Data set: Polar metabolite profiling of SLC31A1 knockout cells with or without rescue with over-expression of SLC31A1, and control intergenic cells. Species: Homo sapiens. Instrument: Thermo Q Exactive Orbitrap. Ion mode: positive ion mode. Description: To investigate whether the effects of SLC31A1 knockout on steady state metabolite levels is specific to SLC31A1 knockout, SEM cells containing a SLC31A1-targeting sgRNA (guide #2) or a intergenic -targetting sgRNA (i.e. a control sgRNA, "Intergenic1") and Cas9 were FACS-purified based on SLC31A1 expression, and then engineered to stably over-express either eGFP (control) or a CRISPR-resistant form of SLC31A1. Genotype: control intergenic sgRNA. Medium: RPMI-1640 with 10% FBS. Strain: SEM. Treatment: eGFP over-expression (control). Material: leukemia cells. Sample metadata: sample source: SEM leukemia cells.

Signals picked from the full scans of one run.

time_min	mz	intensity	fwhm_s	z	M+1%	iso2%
7.47	123.066	5.5e5	25	-	-	-
7.47	152.082	5.3e5	11	-	-	-
7.47	167.093	5.1e5	17	-	-	-
7.47	169.108	5.0e5	16	-	-	-
7.47	179.093	5.0e5	25	-	-	-
7.47	138.066	5.0e5	27	-	-	-
7.47	232.119	4.9e5	16	-	-	-
7.47	202.109	4.8e5	19	-	-	-
7.47	149.082	4.7e5	25	-	-	-
7.47	208.119	4.4e5	19	-	-	-
7.47	216.124	4.1e5	19	-	-	-
7.47	164.082	3.5e5	17	-	-	-
7.47	245.114	3.4e5	11	-	-	-
7.47	158.100	3.4e5	19	-	-	-
7.47	139.086	3.2e5	13	-	-	-
7.47	184.108	3.1e5	35	-	-	-
7.47	234.135	3.0e5	29	-	-	-
7.47	218.103	2.8e5	41	-	-	-
7.47	257.149	2.7e5	35	-	-	-
7.47	469.400	2.5e5	19	-	-	-
7.47	230.139	2.1e5	75	-	-	-
7.47	189.113	2.0e5	16	-	-	-
7.50	158.064	2.6e5	14	-	-	-
7.53	116.104	1.7e6	8	-	-	-
7.53	116.039	1.0e6	16	-	-	-
7.53	501.390	3.9e5	10	-	-	-
7.53	131.118	1.8e5	56	-	-	-
7.53	533.982	1.7e5	14	-	-	-
7.53	80.049	1.6e5	11	-	-	-
7.53	199.180	1.3e5	51	-	-	-
7.55	184.060	1.4e6	24	1	11	-
7.55	182.091	4.0e5	24	-	-	-
7.55	375.224	4.0e5	22	-	-	-
7.55	117.102	2.2e5	73	-	-	-
7.55	403.119	1.5e5	19	-	-	-
7.58	128.071	1.7e6	6	-	-	-
7.58	207.124	4.7e5	99	-	-	-
7.61	95.024	1.2e6	14	-	-	-
7.61	189.123	1.1e6	21	-	-	-
7.61	196.072	4.7e5	19	-	-	-
7.61	786.165	4.5e5	21	-	-	-
7.61	245.186	2.8e5	13	-	-	-
7.61	192.097	2.2e5	11	-	-	-
7.63	247.092	1.2e6	18	-	-	-
7.63	118.065	8.5e5	18	-	-	-
7.63	229.155	8.0e5	19	-	-	-
7.63	191.111	3.2e5	50	-	-	-
7.63	182.088	2.9e5	6	-	-	-
7.63	200.103	1.8e5	30	-	-	-
7.63	117.138	1.6e5	11	-	-	-
7.63	143.040	1.4e5	16	-	-	-
7.63	120.044	1.4e5	51	-	-	-
7.66	381.137	1.3e6	30	-	-	-
7.66	173.081	7.5e5	14	-	-	-
7.66	188.092	7.2e5	11	-	-	-
7.66	294.054	6.0e5	70	-	-	-
7.66	215.175	4.9e5	16	-	-	-
7.66	343.234	4.7e5	14	-	-	-
7.66	121.065	4.1e5	11	-	-	-
7.66	101.071	2.9e5	45	-	-	-
7.66	169.133	2.9e5	199	-	-	-
7.66	192.116	2.7e5	8	-	-	-
7.66	160.097	2.7e5	30	-	-	-
7.66	255.043	2.4e5	14	-	-	-
7.66	230.103	2.2e5	10	-	-	-
7.66	109.076	2.0e5	24	-	-	-
7.66	157.170	1.8e5	43	-	-	-
7.66	758.570	1.6e5	22	-	-	-
7.66	171.089	1.6e5	16	-	-	-
7.66	164.070	1.5e5	11	-	-	-
7.66	186.040	1.3e5	13	-	-	-
7.69	127.076	1.7e6	13	-	-	-
7.69	156.074	1.7e6	13	-	-	-
7.69	113.107	1.6e6	41	-	-	-
7.69	144.096	6.2e5	14	-	-	-
7.69	194.113	3.5e5	13	-	-	-
7.69	229.191	2.5e5	18	-	-	-
7.69	156.066	2.2e5	24	-	-	-
7.69	137.060	2.1e5	11	-	-	-
7.69	142.086	2.0e5	73	-	-	-
7.69	166.086	1.8e5	73	-	-	-
7.69	220.183	1.7e5	35	-	-	-
7.69	152.107	1.5e5	22	-	-	-
7.71	150.998	4.6e5	18	-	-	-
7.71	169.061	4.0e5	22	-	-	-
7.71	233.135	3.5e5	13	-	-	-
7.71	223.108	3.5e5	14	-	-	-
7.71	171.149	2.8e5	91	-	-	-
7.71	129.092	2.7e5	13	-	-	-
7.71	254.971	2.1e5	19	-	-	-
7.71	115.050	1.9e5	26	-	-	-
7.71	152.057	1.4e5	43	-	-	-
7.74	146.081	1.0e6	16	-	-	-
7.74	202.071	8.8e5	22	-	-	-
7.74	190.071	5.5e5	21	-	-	-
7.74	110.060	2.3e5	16	-	-	-
7.74	189.078	2.3e5	8	-	-	-
7.74	201.051	2.3e5	26	-	-	-
7.74	138.055	2.1e5	35	-	-	-
7.74	310.201	1.6e5	69	-	-	-
7.74	200.055	1.5e5	18	-	-	-
7.74	185.128	1.4e5	11	-	-	-
7.74	680.480	1.3e5	40	-	-	-
7.77	153.066	1.8e6	16	1	9	-
7.77	190.084	2.9e5	14	-	-	-
7.77	133.061	2.3e5	24	-	-	-
7.77	235.129	1.6e5	22	-	-	-
7.77	124.063	1.4e5	10	-	-	-
7.79	189.078	2.2e5	11	-	-	-
7.79	170.045	1.6e5	34	-	-	-
7.79	216.098	1.4e5	24	-	-	-
7.82	199.071	3.6e5	30	-	-	-
7.82	269.099	1.9e5	64	-	-	-
7.82	237.911	1.4e5	32	-	-	-
7.85	170.129	1.9e6	26	-	-	-
7.85	161.092	7.1e5	21	-	-	-
7.85	170.081	3.0e5	14	-	-	-
7.85	162.118	2.6e5	13	-	-	-
7.85	162.103	2.1e5	30	-	-	-
7.85	237.109	2.1e5	26	-	-	-
7.85	331.161	2.0e5	21	-	-	-
7.85	125.038	1.7e5	43	-	-	-
7.85	276.196	1.4e5	38	-	-	-
7.87	130.050	1.5e6	26	-	-	-
7.87	230.027	8.7e5	30	-	-	-
7.87	261.121	5.0e5	35	-	-	-
7.87	252.159	1.8e5	64	-	-	-
7.87	301.151	1.7e5	18	-	-	-
7.90	230.113	2.2e5	45	-	-	-
7.90	186.149	1.7e5	54	-	-	-
7.90	146.123	1.6e5	13	-	-	-
7.90	163.110	1.4e5	11	-	-	-
7.93	171.132	1.7e5	19	-	-	-
7.93	146.111	1.7e5	11	-	-	-
7.93	162.107	1.7e5	16	-	-	-
7.95	191.102	4.6e5	21	-	-	-
7.95	160.133	2.9e5	21	-	-	-
7.98	89.035	1.4e6	14	-	-	-
7.98	144.102	1.2e6	19	-	-	-
7.98	213.123	8.9e5	50	-	-	-
7.98	236.014	8.8e5	29	-	-	-
7.98	134.081	6.9e5	21	-	-	-
7.98	164.067	6.6e5	70	-	-	-
7.98	417.209	3.9e5	11	-	-	-
7.98	128.107	3.3e5	75	-	-	-
7.98	279.159	2.0e5	77	-	-	-
7.98	243.097	1.9e5	38	-	-	-
7.98	226.118	1.9e5	32	-	-	-
7.98	277.041	1.8e5	22	-	-	-
7.98	251.988	1.8e5	27	-	-	-
7.98	359.204	1.5e5	14	-	-	-
8.01	277.089	1.5e6	16	-	-	-
8.01	147.168	4.6e5	42	-	-	-
8.01	198.043	1.8e5	42	-	-	-
8.01	203.223	1.6e5	42	-	-	-
8.01	405.200	1.3e5	19	-	-	-
8.06	147.022	3.7e5	35	-	-	-
8.06	274.187	2.9e5	16	-	-	-
8.06	197.089	2.5e5	16	-	-	-
8.06	128.953	1.6e5	24	-	-	-
8.09	156.102	1.0e6	18	-	-	-
8.09	201.087	9.6e5	26	-	-	-
8.09	810.133	8.6e5	16	1	35	11
8.09	380.149	2.5e5	14	-	-	-
8.09	129.102	2.1e5	35	-	-	-
8.09	105.066	1.9e5	30	-	-	-
8.09	250.178	1.7e5	34	-	-	-
8.09	316.114	1.7e5	14	-	-	-
8.09	195.038	1.7e5	13	-	-	-
8.09	217.191	1.4e5	54	-	-	-
8.09	272.126	1.4e5	13	-	-	-
8.11	159.076	5.8e5	8	-	-	-
8.11	131.081	4.6e5	6	-	-	-
8.11	112.076	3.4e5	21	-	-	-
8.11	156.072	2.5e5	16	-	-	-
8.11	195.088	1.7e5	22	-	-	-
8.11	155.093	1.6e5	10	-	-	-
8.11	130.097	1.5e5	10	-	-	-
8.11	220.119	1.4e5	29	-	-	-
8.11	836.915	1.4e5	18	-	-	-
8.11	215.103	1.4e5	22	-	-	-
8.11	102.066	1.3e5	14	-	-	-
8.14	229.082	9.5e5	27	1	9	-
8.14	130.086	4.2e5	21	-	-	-
8.14	227.064	1.4e5	11	-	-	-
8.17	148.097	1.3e6	21	-	-	-
8.17	205.082	1.0e6	19	-	-	-
8.17	248.124	1.9e5	19	-	-	-
8.17	218.186	1.8e5	22	-	-	-
8.17	202.082	1.4e5	22	-	-	-
8.19	303.137	3.7e5	24	-	-	-
8.19	276.066	2.3e5	10	-	-	-
8.19	212.103	1.8e5	38	-	-	-
8.22	249.108	2.3e6	13	1	10	-
8.22	235.913	4.7e5	53	-	-	-
8.22	103.955	2.7e5	48	-	-	-
8.22	178.993	2.1e5	19	-	-	-
8.25	161.056	8.1e5	11	-	-	-
8.25	233.915	5.3e5	54	-	-	-
8.25	85.076	4.9e5	8	-	-	-
8.25	156.991	3.2e5	69	-	-	-
8.25	273.254	1.9e5	54	-	-	-
8.25	141.029	1.8e5	27	-	-	-
8.25	128.143	1.5e5	66	-	-	-
8.27	244.129	1.5e6	14	1	14	-
8.27	188.035	7.2e5	10	-	-	-
8.27	212.164	2.9e5	80	-	-	-
8.27	222.097	2.9e5	37	-	-	-
8.27	171.070	2.9e5	11	-	-	-
8.27	355.234	2.8e5	21	-	-	-
8.27	166.046	2.7e5	10	-	-	-
8.27	261.108	1.9e5	35	-	-	-
8.27	78.036	1.8e5	13	-	-	-
8.27	225.123	1.7e5	72	-	-	-
8.27	287.135	1.6e5	10	-	-	-
8.27	174.071	1.5e5	11	-	-	-
8.30	174.063	1.5e6	11	-	-	-
8.30	171.064	1.5e6	11	-	-	-
8.30	184.064	8.8e5	16	-	-	-
8.30	306.129	8.5e5	14	-	-	-
8.30	158.092	8.4e5	18	-	-	-
8.30	194.049	6.0e5	13	-	-	-
8.30	106.082	4.7e5	18	-	-	-
8.30	209.003	4.2e5	24	-	-	-
8.30	75.026	2.9e5	10	-	-	-
8.30	247.079	2.8e5	13	-	-	-
8.30	173.066	2.3e5	14	-	-	-
8.30	317.145	2.2e5	14	-	-	-
8.30	951.044	2.1e5	18	-	-	-
8.30	106.091	2.0e5	18	-	-	-
8.30	379.030	1.8e5	26	-	-	-
8.30	156.039	1.5e5	10	-	-	-
8.30	233.149	1.5e5	21	-	-	-
8.30	300.165	1.4e5	13	-	-	-
8.33	247.129	1.1e6	18	-	-	-
8.33	123.040	9.6e5	73	-	-	-
8.33	231.145	6.3e5	16	-	-	-
8.33	187.225	4.8e5	104	-	-	-
8.33	145.985	4.4e5	70	-	-	-
8.33	77.027	3.5e5	11	-	-	-
8.33	74.024	2.9e5	13	-	-	-
8.33	107.065	2.5e5	14	-	-	-
8.33	471.293	2.1e5	11	-	-	-
8.33	172.075	2.0e5	11	-	-	-
8.33	256.093	2.0e5	24	-	-	-
8.33	185.046	1.7e5	10	-	-	-
8.33	141.051	1.4e5	43	-	-	-
8.35	236.150	1.1e6	16	2	23	-
8.35	203.055	4.9e5	14	-	-	-
8.35	224.113	4.8e5	13	-	-	-
8.35	106.090	4.4e5	19	-	-	-
8.35	306.043	3.9e5	10	-	-	-
8.35	211.071	3.6e5	19	-	-	-
8.35	247.030	2.9e5	10	-	-	-
8.35	167.081	2.7e5	30	-	-	-
8.35	281.043	2.6e5	10	-	-	-
8.35	181.058	2.6e5	10	-	-	-
8.35	329.022	2.3e5	11	-	-	-
8.35	167.053	2.1e5	16	-	-	-
8.35	184.181	1.5e5	45	-	-	-
8.38	307.040	1.6e6	11	-	-	-
8.38	229.062	3.8e5	10	-	-	-
8.38	290.269	3.4e5	194	-	-	-
8.38	241.022	3.2e5	10	-	-	-
8.38	385.017	2.6e5	10	-	-	-
8.38	428.276	2.3e5	56	-	-	-
8.38	304.103	1.9e5	10	-	-	-
8.38	663.454	1.5e5	58	-	-	-
8.38	154.123	1.3e5	48	-	-	-
8.41	186.076	1.6e6	13	-	-	-
8.41	139.050	1.6e6	16	-	-	-
8.41	121.040	1.4e6	13	-	-	-
8.41	123.055	9.0e5	18	-	-	-
8.41	149.034	6.2e5	13	-	-	-
8.41	279.119	4.3e5	14	-	-	-
8.41	406.132	4.2e5	25	-	-	-
8.41	431.384	3.3e5	61	-	-	-
8.41	107.083	2.6e5	19	-	-	-
8.41	243.207	2.4e5	54	-	-	-
8.41	151.050	1.9e5	10	-	-	-
8.41	242.077	1.8e5	18	-	-	-
8.41	247.202	1.8e5	77	-	-	-
8.41	351.031	1.7e5	8	-	-	-
8.41	117.139	1.6e5	42	-	-	-
8.41	116.107	1.4e5	53	-	-	-
8.43	168.077	7.1e5	19	-	-	-
8.43	150.076	6.9e5	16	-	-	-
8.43	140.071	6.6e5	13	-	-	-
8.43	109.040	5.0e5	13	-	-	-
8.43	203.074	4.9e5	18	-	-	-
8.43	169.061	3.9e5	19	-	-	-
8.43	177.087	3.6e5	29	-	-	-
8.43	203.079	3.2e5	14	-	-	-
8.43	186.053	3.1e5	11	-	-	-
8.43	221.113	2.8e5	29	-	-	-
8.43	208.072	2.2e5	14	-	-	-
8.43	202.988	2.1e5	10	-	-	-
8.43	276.196	1.9e5	10	-	-	-
8.43	203.082	1.5e5	8	-	-	-
8.46	203.102	2.2e6	14	1	11	-
8.46	306.014	1.7e6	11	-	-	-
8.46	227.102	1.3e6	21	1	11	-
8.46	292.115	1.3e6	10	-	-	-
8.46	214.071	8.7e5	11	-	-	-
8.46	245.113	8.1e5	17	-	-	-
8.46	788.616	7.6e5	21	1	51	-
8.46	180.087	7.5e5	11	-	-	-
8.46	173.021	7.4e5	10	-	-	-
8.46	308.013	7.4e5	11	-	-	-
8.46	361.208	5.9e5	18	-	-	-
8.46	98.984	5.6e5	10	-	-	-
8.46	259.092	4.2e5	13	-	-	-
8.46	350.121	3.5e5	8	-	-	-
8.46	216.050	3.4e5	11	-	-	-
8.46	413.126	3.1e5	11	-	-	-
8.46	291.021	2.3e5	8	-	-	-
8.46	213.087	2.2e5	25	-	-	-
8.46	369.071	2.0e5	8	-	-	-
8.46	165.051	1.5e5	6	-	-	-
8.46	245.150	1.5e5	66	-	-	-
8.46	139.087	1.3e5	45	-	-	-
8.49	142.050	1.8e6	64	1	10	-
8.49	217.082	1.7e6	14	1	12	-
8.49	162.076	1.4e6	30	-	-	-
8.49	347.089	1.3e6	11	1	18	-
8.49	666.132	1.0e6	11	1	25	-
8.49	760.585	9.0e5	24	1	57	16
8.49	194.118	8.7e5	196	-	-	-
8.49	152.047	7.0e5	219	-	-	-
8.49	284.197	6.2e5	61	-	-	-
8.49	275.087	5.7e5	13	-	-	-
8.49	147.076	5.5e5	19	-	-	-
8.49	472.240	3.9e5	13	-	-	-
8.49	285.014	3.5e5	11	-	-	-
8.49	413.063	3.4e5	6	-	-	-
8.49	346.093	3.2e5	6	-	-	-
8.49	758.569	2.3e5	16	-	-	-
8.49	140.011	2.2e5	11	-	-	-
8.49	377.100	2.1e5	6	-	-	-
8.49	91.058	1.7e5	18	-	-	-
8.51	319.023	1.1e6	10	-	-	-
8.51	328.105	8.5e5	11	-	-	-
8.51	333.060	8.1e5	10	-	-	-
8.51	302.053	5.6e5	8	-	-	-
8.51	325.031	5.5e5	8	-	-	-
8.51	211.019	4.5e5	10	-	-	-
8.51	181.008	4.4e5	11	-	-	-
8.51	125.107	4.2e5	88	-	-	-
8.51	356.136	4.1e5	10	-	-	-
8.51	437.034	2.8e5	8	-	-	-
8.51	349.034	2.8e5	8	-	-	-
8.51	330.130	2.6e5	13	-	-	-
8.51	732.554	2.5e5	19	-	-	-
8.51	126.055	2.5e5	32	-	-	-
8.51	183.040	2.5e5	21	-	-	-
8.51	787.605	2.3e5	19	-	-	-
8.51	392.288	2.2e5	33	-	-	-
8.51	327.108	2.1e5	8	-	-	-
8.51	422.997	2.1e5	8	-	-	-
8.51	241.082	2.0e5	24	-	-	-
8.51	703.575	1.7e5	66	-	-	-
8.51	133.069	1.6e5	8	-	-	-
8.51	226.092	1.5e5	8	-	-	-
8.51	211.169	1.5e5	59	-	-	-
8.51	391.081	1.4e5	8	-	-	-
8.51	126.074	1.4e5	17	-	-	-
8.54	215.066	1.9e6	14	1	10	-
8.54	326.125	1.2e6	10	-	-	-
8.54	207.097	7.5e5	17	-	-	-
8.54	407.023	6.7e5	11	-	-	-
8.54	288.084	5.2e5	13	-	-	-
8.54	183.098	5.2e5	16	-	-	-
8.54	331.044	4.8e5	11	-	-	-
8.54	332.075	3.6e5	10	-	-	-
8.54	250.092	3.5e5	22	-	-	-
8.54	325.129	2.8e5	8	-	-	-
8.54	318.027	2.6e5	6	-	-	-
8.54	305.002	2.4e5	10	-	-	-
8.54	234.097	2.3e5	25	-	-	-
8.54	352.091	2.2e5	8	-	-	-
8.54	72.044	1.8e5	37	-	-	-
8.54	284.982	1.8e5	14	-	-	-
8.57	319.005	2.3e6	16	1	11	9
8.57	148.097	1.8e6	13	-	-	-
8.57	130.050	1.4e6	16	-	-	-
8.57	405.108	1.2e6	16	1	18	-
8.57	235.092	9.4e5	16	-	-	-
8.57	297.098	8.8e5	11	-	-	-
8.57	216.087	7.9e5	11	-	-	-
8.57	226.082	7.1e5	11	-	-	-
8.57	174.087	6.4e5	16	-	-	-
8.57	274.050	6.0e5	10	-	-	-
8.57	406.027	4.0e5	10	-	-	-
8.57	281.067	3.5e5	8	-	-	-
8.57	148.050	3.3e5	10	-	-	-
8.57	354.039	3.0e5	8	-	-	-
8.57	228.098	2.9e5	22	-	-	-
8.57	230.066	2.9e5	27	-	-	-
8.57	384.131	2.3e5	8	-	-	-
8.57	227.066	2.3e5	21	-	-	-
